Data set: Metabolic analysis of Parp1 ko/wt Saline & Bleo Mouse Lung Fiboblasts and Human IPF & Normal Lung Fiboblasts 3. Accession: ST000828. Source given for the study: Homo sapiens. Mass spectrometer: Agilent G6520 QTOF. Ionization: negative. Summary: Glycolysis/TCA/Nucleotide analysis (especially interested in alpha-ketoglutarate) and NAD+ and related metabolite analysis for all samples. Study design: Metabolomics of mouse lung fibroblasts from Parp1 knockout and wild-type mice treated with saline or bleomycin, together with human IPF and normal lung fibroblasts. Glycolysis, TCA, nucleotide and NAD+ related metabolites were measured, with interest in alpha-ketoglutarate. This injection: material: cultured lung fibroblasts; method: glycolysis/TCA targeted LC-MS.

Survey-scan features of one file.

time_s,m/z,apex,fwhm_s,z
982,309.078,8.4e2,14,-
982,228.099,7.2e2,16,-
982,327.013,6.5e2,17,-
982,455.091,6.1e2,7,-
982,177.037,5.8e2,14,-
983,136.933,9.2e2,55,-
983,270.936,5.4e2,15,-
984,581.957,7.6e2,108,-
984,996.284,7.1e2,11,-
984,366.041,5.3e2,11,-
985,143.046,1.3e3,17,-
985,193.098,1.1e3,6,-
985,635.140,1.0e3,12,-
985,299.006,5.7e2,16,-
985,260.087,5.7e2,14,-
985,433.294,5.6e2,25,-
986,248.068,1.1e3,8,-
986,288.064,9.9e2,19,-
986,339.027,6.6e2,7,-
986,192.956,5.5e2,7,-
989,116.968,9.2e2,9,-
992,193.100,1.2e3,7,-
993,121.034,5.6e2,13,-
993,160.841,5.5e2,12,-
994,497.164,8.9e2,24,-
994,274.055,8.8e2,10,-
994,388.136,5.3e2,11,-
995,318.078,6.2e2,6,-
995,645.446,6.2e2,29,1
995,388.968,6.1e2,8,-
996,285.101,1.1e3,12,-
996,121.030,9.0e2,35,-
996,728.990,6.5e2,30,-
996,488.283,5.8e2,8,-
997,299.003,6.2e2,21,-
997,255.820,5.3e2,18,-
998,284.266,1.0e3,115,-
998,258.922,7.6e2,9,-
998,223.018,5.6e2,22,-
998,253.214,5.5e2,7,-
999,241.217,1.1e3,28,-
999,177.034,6.6e2,7,-
1000,325.016,1.2e3,14,-
1000,984.007,1.1e3,15,-
1000,250.980,9.1e2,39,-
1000,318.073,7.6e2,10,-
1000,234.922,6.8e2,23,-
1000,250.037,5.8e2,15,-
1001,174.955,9.2e2,13,-
1001,345.088,7.5e2,21,-
1001,513.296,5.5e2,26,-
1002,227.201,8.6e2,14,-
1002,263.055,7.3e2,9,-
1004,136.934,1.1e3,44,-
1004,135.894,7.7e2,25,-
1004,146.041,5.4e2,7,-
1005,176.043,9.9e2,17,-
1006,263.052,8.1e2,20,-
1006,472.245,7.0e2,23,-
1007,489.283,6.4e2,17,-
1007,155.945,5.6e2,17,-
1007,444.243,5.2e2,10,-
1009,177.038,9.4e2,34,-
1009,235.180,7.3e2,82,-
1009,195.033,6.3e2,10,-
1009,635.355,6.2e2,23,-
1010,488.274,5.2e2,13,-
1010,145.014,5.2e2,15,-
1010,114.019,5.2e2,7,-
1011,470.254,1.0e3,25,-
1011,171.134,9.9e2,36,-
1011,161.044,9.6e2,10,-
1011,174.955,7.8e2,22,-
1012,129.020,1.3e3,15,-
1012,187.097,1.2e3,12,-
1012,173.082,8.3e2,9,-
1012,982.409,7.5e2,8,-
1013,257.818,6.9e2,37,-
1014,193.054,1.1e3,95,-
1014,257.814,5.3e2,7,-
1014,235.047,5.3e2,7,-
1015,255.823,6.9e2,11,-
1016,587.096,9.4e2,13,-
1017,248.044,6.3e2,13,-
1019,143.106,1.2e3,108,-
1019,968.000,1.1e3,48,-
1019,305.027,1.0e3,8,-
1019,909.055,7.9e2,23,-
1019,939.997,6.5e2,31,-
1019,223.021,6.5e2,7,-
1019,1007.990,6.3e2,28,-
1019,989.013,5.4e2,26,-
1020,130.087,7.8e2,7,-
1020,299.001,7.6e2,10,-
1020,1034.981,5.9e2,31,-
1020,192.957,5.8e2,31,-
1020,882.022,5.8e2,47,-
1020,281.246,5.5e2,13,-
1021,116.007,7.9e2,17,-
1021,129.091,5.9e2,116,-
1022,116.969,9.6e2,55,-
1023,285.101,1.1e3,8,-
1023,171.101,8.4e2,9,-
1023,227.201,8.4e2,60,-
1024,300.047,1.2e3,19,-
1025,286.965,7.7e2,9,-
1025,192.963,5.7e2,18,-
1026,171.134,9.4e2,6,-
1026,487.289,8.8e2,15,-
1026,116.972,7.9e2,8,-
1026,978.978,6.0e2,42,-
1026,263.052,5.9e2,11,-
1027,236.985,8.0e2,10,-
1027,307.077,7.8e2,14,-
1027,230.018,7.6e2,9,-
1027,278.032,6.7e2,13,-
1027,155.946,5.3e2,12,-
1028,318.978,8.1e2,10,-
1028,332.044,7.8e2,15,-
1028,882.030,6.5e2,11,-
1029,489.040,1.1e3,11,-
1029,384.968,8.7e2,12,-
1029,318.982,5.2e2,14,-
1030,326.976,6.0e2,7,-
1031,306.990,1.2e3,9,-
1031,191.020,7.2e2,9,-
1031,348.086,5.8e2,10,-
1032,199.000,1.2e3,12,-
1032,435.071,7.8e2,9,-
1032,618.083,6.6e2,11,-
1032,174.046,5.3e2,10,-
1033,290.036,1.1e3,19,-
1033,644.029,8.8e2,13,-
1033,332.953,7.2e2,15,-
1033,246.966,6.9e2,5,-
1033,311.167,6.8e2,18,-
1033,223.018,6.2e2,14,-
1033,271.085,5.2e2,7,-
1034,628.053,1.3e3,12,-
1035,168.988,1.1e3,13,-
1035,305.040,8.6e2,20,-
1035,414.973,5.5e2,13,-
1036,324.949,7.5e2,7,-
1037,192.069,7.4e2,11,-
1038,784.147,1.2e3,16,1
1038,177.036,6.3e2,13,-
1039,290.032,9.4e2,9,-
1039,258.918,7.2e2,64,-
1040,323.043,7.2e2,10,-
1041,359.122,9.8e2,7,-
1041,587.026,9.6e2,12,-
1041,603.001,7.9e2,13,-
1043,359.125,7.6e2,9,-
1043,191.018,6.9e2,7,-
1044,856.976,7.9e2,47,-
1044,250.984,6.5e2,19,-
1044,176.988,5.3e2,15,-
1046,299.001,5.7e2,8,-
1046,558.064,5.4e2,17,-
1047,250.980,6.9e2,23,-
1047,470.256,6.7e2,22,-
1047,339.033,6.3e2,9,-
1047,330.916,6.3e2,15,-
1047,134.046,5.1e2,9,-
1048,171.137,9.8e2,47,-
1048,115.076,9.1e2,112,-
1048,192.956,7.1e2,4,-
1048,426.075,6.5e2,6,-
1049,419.986,8.0e2,14,-
1049,693.116,7.1e2,6,-
1049,208.072,6.2e2,11,-
1050,635.353,6.1e2,35,-
1050,472.245,5.9e2,12,-
1050,195.032,5.8e2,27,-
1051,424.028,1.1e3,11,-
1051,305.027,5.3e2,8,-
1052,285.098,1.1e3,34,-
1052,229.010,7.5e2,6,-
1052,380.997,5.9e2,17,-
1052,219.843,5.3e2,15,-
1052,154.996,5.2e2,9,-
1052,513.289,5.1e2,10,-
1053,487.282,1.3e3,58,-
1053,325.020,1.2e3,16,-
1053,171.101,7.5e2,9,-
1053,339.026,5.8e2,4,-
1053,1034.996,5.6e2,22,-
1054,274.051,1.1e3,23,-
1054,345.090,6.4e2,15,-
1055,197.806,6.9e2,18,-
1056,233.922,8.5e2,17,-
1056,345.085,7.4e2,7,-
1056,263.053,7.0e2,13,-
1056,489.276,6.8e2,27,-
1056,192.958,6.0e2,21,-
1056,255.823,5.6e2,24,-
1056,223.021,5.3e2,5,-
1057,248.047,8.5e2,13,-
1057,401.005,6.3e2,17,-
1058,173.957,1.2e3,51,-
